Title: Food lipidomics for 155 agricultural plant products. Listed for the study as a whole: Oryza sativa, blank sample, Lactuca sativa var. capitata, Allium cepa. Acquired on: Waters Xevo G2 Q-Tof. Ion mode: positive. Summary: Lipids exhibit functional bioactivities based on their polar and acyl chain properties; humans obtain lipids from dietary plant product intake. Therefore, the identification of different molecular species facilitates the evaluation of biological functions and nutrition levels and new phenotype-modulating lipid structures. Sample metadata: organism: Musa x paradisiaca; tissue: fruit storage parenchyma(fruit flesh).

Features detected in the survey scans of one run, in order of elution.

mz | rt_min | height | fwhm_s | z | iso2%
639.5041 | 4.91 | 9.5e2 | 1 | 1 | -
573.5002 | 4.91 | 4.4e2 | 2 | - | -
714.5203 | 4.91 | 3.5e2 | 2 | - | -
598.5507 | 4.92 | 9.8e2 | 3 | - | -
167.0324 | 4.92 | 3.3e2 | 4 | - | -
139.1236 | 4.92 | 3.3e2 | 8 | - | -
523.4734 | 4.92 | 3.1e2 | 2 | - | -
754.5403 | 4.92 | 3.0e2 | 4 | - | -
670.5662 | 4.92 | 3.8e2 | 1 | - | -
605.4379 | 4.92 | 3.7e2 | 3 | - | -
392.2906 | 4.92 | 3.5e2 | 3 | - | -
649.5589 | 4.92 | 3.5e2 | 2 | - | -
188.9583 | 4.93 | 1.0e3 | 2 | - | -
714.4995 | 4.93 | 8.0e2 | 5 | - | -
781.5563 | 4.93 | 5.1e2 | 3 | - | -
674.5464 | 4.93 | 4.7e2 | 4 | - | -
676.5865 | 4.93 | 1.0e3 | 2 | - | -
611.1838 | 4.93 | 9.4e2 | 2 | - | -
568.5101 | 4.93 | 7.9e2 | 3 | - | -
149.0233 | 4.93 | 7.3e2 | 6 | - | -
815.6122 | 4.93 | 5.2e2 | 3 | - | -
199.1691 | 4.93 | 3.2e2 | 7 | - | -
190.9561 | 4.94 | 1.0e3 | 2 | - | -
311.2572 | 4.94 | 9.3e2 | 4 | - | -
612.5586 | 4.94 | 9.1e2 | 3 | 1 | -
430.3734 | 4.94 | 6.6e2 | 5 | - | -
392.2834 | 4.94 | 4.8e2 | 2 | - | -
598.5406 | 4.94 | 8.8e2 | 4 | 1 | -
625.5562 | 4.94 | 7.4e2 | 1 | - | -
822.6318 | 4.94 | 4.5e2 | 4 | - | -
314.2801 | 4.94 | 3.9e2 | 2 | - | -
715.5229 | 4.94 | 3.6e2 | 3 | - | -
575.5139 | 4.94 | 2.8e2 | 2 | - | -
567.5014 | 4.95 | 9.3e2 | 4 | - | -
842.5829 | 4.95 | 6.0e2 | 2 | - | -
590.4912 | 4.95 | 5.6e2 | 2 | - | -
151.1247 | 4.95 | 3.8e2 | 10 | - | -
718.5342 | 4.95 | 2.9e2 | 3 | - | -
612.1727 | 4.95 | 2.8e2 | 2 | - | -
783.5720 | 4.96 | 8.8e2 | 14 | - | -
170.1326 | 4.96 | 7.4e2 | 2 | - | -
207.1608 | 4.96 | 4.5e2 | 3 | - | -
608.5141 | 4.96 | 2.9e2 | 2 | - | -
636.5914 | 4.96 | 7.0e2 | 4 | 1 | -
627.5853 | 4.96 | 6.9e2 | 2 | - | -
782.6407 | 4.96 | 4.3e2 | 3 | - | -
805.6700 | 4.97 | 3.8e2 | 2 | - | -
778.5396 | 4.97 | 7.6e2 | 6 | - | -
814.6197 | 4.97 | 6.5e2 | 3 | - | -
169.1352 | 4.97 | 4.6e2 | 3 | - | -
804.6540 | 4.97 | 3.4e2 | 4 | - | -
845.6106 | 4.97 | 4.8e2 | 2 | - | -
1440.8730 | 4.97 | 4.2e2 | 2 | - | -
818.6618 | 4.97 | 2.8e2 | 3 | - | -
190.9589 | 4.98 | 1.1e3 | 1 | - | -
550.4842 | 4.98 | 5.5e2 | 2 | - | -
801.6166 | 4.98 | 5.2e2 | 3 | - | -
610.5401 | 4.98 | 1.1e3 | 2 | - | -
301.2117 | 4.98 | 8.2e2 | 3 | - | -
129.1043 | 4.98 | 3.9e2 | 2 | - | -
801.6575 | 4.98 | 3.8e2 | 3 | - | -
627.5684 | 4.98 | 2.9e2 | 2 | - | -
842.5990 | 4.99 | 6.5e2 | 2 | - | -
999.7306 | 4.99 | 4.6e2 | 2 | - | -
427.3844 | 4.99 | 4.3e2 | 2 | - | -
691.5147 | 4.99 | 3.7e2 | 2 | - | -
622.5329 | 4.99 | 6.3e2 | 2 | - | -
171.1355 | 4.99 | 2.7e2 | 2 | - | -
128.1063 | 5.00 | 6.5e2 | 2 | - | -
625.5473 | 5.00 | 4.4e2 | 2 | - | -
857.6268 | 5.00 | 3.1e2 | 3 | - | -
998.7488 | 5.00 | 4.6e2 | 3 | - | -
183.1484 | 5.00 | 4.0e2 | 1 | - | -
692.5139 | 5.00 | 2.8e2 | 4 | - | -
714.5262 | 5.01 | 5.1e2 | 1 | - | -
623.5450 | 5.01 | 2.9e2 | 2 | - | -
787.5819 | 5.01 | 9.7e2 | 7 | - | -
430.3748 | 5.01 | 6.6e2 | 4 | - | -
575.5135 | 5.01 | 6.2e2 | 2 | - | -
714.4806 | 5.01 | 4.2e2 | 7 | - | -
151.1216 | 5.01 | 3.0e2 | 7 | - | -
830.6734 | 5.02 | 1.1e3 | 6 | 1 | -
844.6066 | 5.02 | 8.8e2 | 10 | 1 | -
856.5961 | 5.02 | 5.1e2 | 4 | - | -
279.1646 | 5.02 | 4.8e2 | 7 | - | -
737.5266 | 5.04 | 4.5e2 | 3 | - | -
773.5339 | 5.04 | 3.8e2 | 7 | - | -
836.6213 | 5.04 | 3.6e2 | 5 | - | -
681.5837 | 5.06 | 8.8e2 | 7 | - | -
685.4415 | 5.06 | 5.2e2 | 5 | 1 | -
207.1608 | 5.06 | 3.4e2 | 6 | - | -
728.6068 | 5.06 | 3.4e2 | 5 | - | -
427.3778 | 5.08 | 8.3e2 | 8 | - | -
338.2815 | 5.08 | 5.9e2 | 7 | - | -
667.5675 | 5.08 | 5.3e2 | 5 | - | -
701.4231 | 5.10 | 7.7e2 | 7 | - | -
801.6706 | 5.10 | 5.4e2 | 5 | - | -
688.4801 | 5.10 | 3.1e2 | 8 | - | -
718.5329 | 5.10 | 3.1e2 | 8 | - | -
761.5251 | 5.10 | 2.8e2 | 7 | - | -
